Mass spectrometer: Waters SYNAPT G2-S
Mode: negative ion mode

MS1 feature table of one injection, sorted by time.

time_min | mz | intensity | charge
3.90 | 187.096 | 9.9e2 | -
3.90 | 359.127 | 6.6e2 | -
3.90 | 451.151 | 5.6e2 | -
3.90 | 375.103 | 4.8e2 | -
3.90 | 201.111 | 4.6e2 | -
3.90 | 374.203 | 2.9e2 | -
3.90 | 379.191 | 2.9e2 | -
3.90 | 324.140 | 2.8e2 | -
3.91 | 403.191 | 1.1e3 | -
3.91 | 287.147 | 9.8e2 | -
3.91 | 322.123 | 9.7e2 | -
3.91 | 325.089 | 6.6e2 | -
3.91 | 241.143 | 4.0e2 | -
3.91 | 526.029 | 3.8e2 | -
3.91 | 252.086 | 3.1e2 | -
3.91 | 289.161 | 2.8e2 | -
3.93 | 285.178 | 3.7e3 | -
3.93 | 282.131 | 1.2e3 | -
3.93 | 191.073 | 1.1e3 | -
3.93 | 461.102 | 6.3e2 | -
3.93 | 197.081 | 4.5e2 | -
3.93 | 473.193 | 4.2e2 | -
3.93 | 248.091 | 2.5e2 | -
3.93 | 577.152 | 2.4e2 | -
3.95 | 251.126 | 2.6e3 | -
3.95 | 347.130 | 1.8e3 | -
3.95 | 199.096 | 1.3e3 | -
3.95 | 411.072 | 1.1e3 | -
3.95 | 184.096 | 5.1e2 | -
3.95 | 313.123 | 3.7e2 | -
3.95 | 489.132 | 3.5e2 | -
3.95 | 287.055 | 3.1e2 | -
3.96 | 591.162 | 3.6e3 | 1
3.96 | 505.091 | 3.4e3 | 1
3.96 | 282.132 | 2.8e3 | 1
3.96 | 503.112 | 2.6e3 | 1
3.96 | 418.202 | 1.2e3 | -
3.96 | 547.136 | 1.0e3 | -
3.96 | 457.108 | 8.8e2 | -
3.96 | 253.048 | 7.9e2 | -
3.96 | 349.182 | 7.8e2 | -
3.96 | 315.189 | 5.9e2 | -
3.96 | 299.147 | 2.9e2 | -
3.98 | 342.236 | 1.4e3 | -
3.98 | 347.166 | 1.3e3 | -
3.98 | 348.144 | 1.2e3 | 1
3.98 | 247.152 | 9.5e2 | -
3.98 | 283.154 | 6.8e2 | -
3.98 | 270.132 | 6.7e2 | -
3.98 | 174.954 | 5.8e2 | -
3.98 | 269.137 | 5.2e2 | -
3.98 | 391.192 | 4.8e2 | -
3.98 | 297.095 | 3.9e2 | -
4.00 | 256.152 | 3.5e3 | 1
4.00 | 593.176 | 1.1e3 | -
4.00 | 173.080 | 6.9e2 | -
4.00 | 417.206 | 6.3e2 | -
4.00 | 409.217 | 4.9e2 | -
4.00 | 547.008 | 3.2e2 | -
4.00 | 343.135 | 3.2e2 | -
4.00 | 536.169 | 2.9e2 | -
4.00 | 297.167 | 2.8e2 | -
4.02 | 465.190 | 4.3e3 | -
4.02 | 167.070 | 2.0e3 | -
4.02 | 461.066 | 1.9e3 | 1
4.02 | 276.084 | 1.8e3 | -
4.02 | 475.081 | 1.2e3 | 1
4.02 | 287.183 | 1.0e3 | -
4.02 | 316.117 | 6.7e2 | -
4.02 | 266.137 | 6.5e2 | -
4.02 | 215.127 | 6.4e2 | -
4.02 | 240.121 | 5.9e2 | -
4.02 | 295.127 | 5.7e2 | -
4.02 | 483.048 | 3.6e2 | -
4.02 | 359.166 | 3.4e2 | -
4.02 | 285.037 | 3.2e2 | -
4.02 | 270.061 | 2.9e2 | -
4.02 | 557.116 | 2.6e2 | -
4.03 | 447.122 | 3.0e3 | 1
4.03 | 380.170 | 2.2e3 | -
4.03 | 169.085 | 2.0e3 | -
4.03 | 225.051 | 1.8e3 | -
4.03 | 373.145 | 1.4e3 | -
4.03 | 413.143 | 1.2e3 | -
4.03 | 435.126 | 1.1e3 | 1
4.03 | 577.147 | 1.1e3 | -
4.03 | 419.161 | 8.0e2 | -
4.03 | 306.135 | 6.7e2 | -
4.03 | 383.132 | 5.1e2 | -
4.03 | 385.142 | 4.3e2 | -
4.03 | 265.000 | 4.1e2 | -
4.03 | 449.198 | 3.7e2 | -
4.03 | 475.154 | 3.3e2 | -
4.03 | 287.020 | 3.1e2 | -
4.03 | 355.045 | 2.5e2 | -
4.06 | 218.084 | 1.9e3 | -
4.06 | 461.102 | 1.3e3 | 1
4.06 | 410.122 | 9.5e2 | -
4.06 | 234.075 | 9.2e2 | -
4.06 | 123.081 | 7.1e2 | -
4.06 | 143.106 | 5.9e2 | -
4.06 | 255.158 | 5.3e2 | -
4.06 | 428.127 | 4.2e2 | -
4.06 | 248.093 | 3.8e2 | -
4.06 | 695.161 | 3.2e2 | -
4.06 | 377.180 | 2.5e2 | -
4.08 | 242.138 | 2.8e3 | 1
4.08 | 321.152 | 2.7e3 | -
4.08 | 319.135 | 1.5e3 | 1
4.08 | 363.102 | 6.9e2 | -
4.08 | 447.206 | 6.6e2 | -
4.08 | 497.230 | 5.7e2 | -
4.08 | 213.111 | 5.7e2 | -
4.08 | 193.049 | 5.3e2 | -
4.08 | 165.090 | 4.2e2 | -
4.08 | 259.025 | 4.1e2 | -
4.08 | 536.173 | 3.7e2 | -
4.08 | 471.182 | 3.5e2 | -
4.08 | 271.064 | 2.7e2 | -
4.08 | 229.014 | 2.4e2 | -
4.10 | 185.117 | 2.8e3 | 1
4.10 | 401.176 | 2.1e3 | -
4.10 | 347.131 | 1.4e3 | -
4.10 | 507.140 | 1.3e3 | 1
4.10 | 425.175 | 8.9e2 | -
4.10 | 551.262 | 8.4e2 | -
4.10 | 271.114 | 6.9e2 | -
4.10 | 415.190 | 6.1e2 | -
4.10 | 409.104 | 4.3e2 | -
4.10 | 259.153 | 4.2e2 | -
4.10 | 463.118 | 3.4e2 | -
4.10 | 333.151 | 3.1e2 | -
4.10 | 230.085 | 2.5e2 | -
4.11 | 311.110 | 2.9e3 | 1
4.11 | 273.004 | 1.4e3 | -
4.11 | 411.073 | 1.1e3 | -
4.11 | 271.152 | 6.6e2 | -
4.11 | 241.105 | 5.2e2 | -
4.11 | 162.021 | 5.2e2 | -
4.13 | 418.203 | 2.1e3 | -
4.13 | 184.097 | 1.8e3 | 1
4.13 | 375.161 | 1.1e3 | -
4.13 | 399.161 | 9.8e2 | -
4.13 | 228.122 | 8.6e2 | -
4.13 | 429.207 | 7.2e2 | 1
4.13 | 477.097 | 6.5e2 | -
4.13 | 265.141 | 3.7e2 | -
4.13 | 169.122 | 3.1e2 | -
4.15 | 389.140 | 2.3e3 | -
4.15 | 193.033 | 1.2e3 | -
4.15 | 196.096 | 1.1e3 | -
4.15 | 383.166 | 1.0e3 | 1
4.15 | 186.112 | 9.3e2 | -
4.15 | 267.120 | 8.6e2 | -
4.15 | 449.102 | 6.9e2 | -
4.15 | 281.136 | 5.2e2 | -
4.15 | 313.161 | 4.9e2 | -
4.15 | 350.002 | 4.8e2 | -
4.15 | 517.126 | 2.7e2 | -
4.15 | 524.172 | 2.4e2 | -
4.16 | 266.101 | 3.6e3 | 1
4.16 | 305.121 | 2.3e3 | -
4.16 | 113.024 | 1.4e3 | -
4.16 | 239.127 | 1.3e3 | -
4.16 | 297.095 | 1.1e3 | -
4.16 | 294.132 | 6.0e2 | -
4.16 | 373.108 | 3.7e2 | -
4.16 | 403.152 | 3.3e2 | -
4.16 | 637.132 | 2.6e2 | -
4.18 | 263.126 | 3.7e3 | 1
4.18 | 219.137 | 1.3e3 | 1
4.18 | 139.075 | 1.3e3 | -
4.18 | 289.126 | 1.2e3 | -
4.18 | 405.208 | 1.1e3 | -
4.18 | 331.112 | 8.8e2 | -
4.18 | 281.099 | 5.5e2 | -
4.18 | 411.161 | 4.8e2 | -
4.18 | 519.142 | 4.8e2 | -
4.18 | 282.129 | 4.5e2 | -
4.18 | 325.088 | 3.7e2 | -
4.18 | 174.054 | 3.5e2 | -
4.18 | 517.077 | 3.2e2 | -
4.18 | 335.168 | 3.1e2 | -
4.18 | 404.205 | 2.6e2 | -
4.20 | 199.096 | 1.0e3 | -
4.20 | 201.111 | 9.8e2 | -
4.20 | 455.142 | 9.4e2 | -
4.20 | 511.112 | 8.0e2 | -
4.20 | 298.059 | 6.4e2 | -
4.20 | 236.089 | 4.8e2 | -
4.20 | 463.115 | 4.3e2 | -
4.20 | 477.131 | 2.7e2 | -
4.22 | 173.081 | 2.5e3 | -
4.22 | 377.177 | 1.2e3 | 1
4.22 | 129.091 | 7.7e2 | -
4.22 | 252.031 | 7.3e2 | -
4.22 | 297.166 | 5.8e2 | -
4.22 | 172.075 | 5.5e2 | -
4.22 | 242.993 | 3.3e2 | -
4.22 | 155.070 | 2.7e2 | -
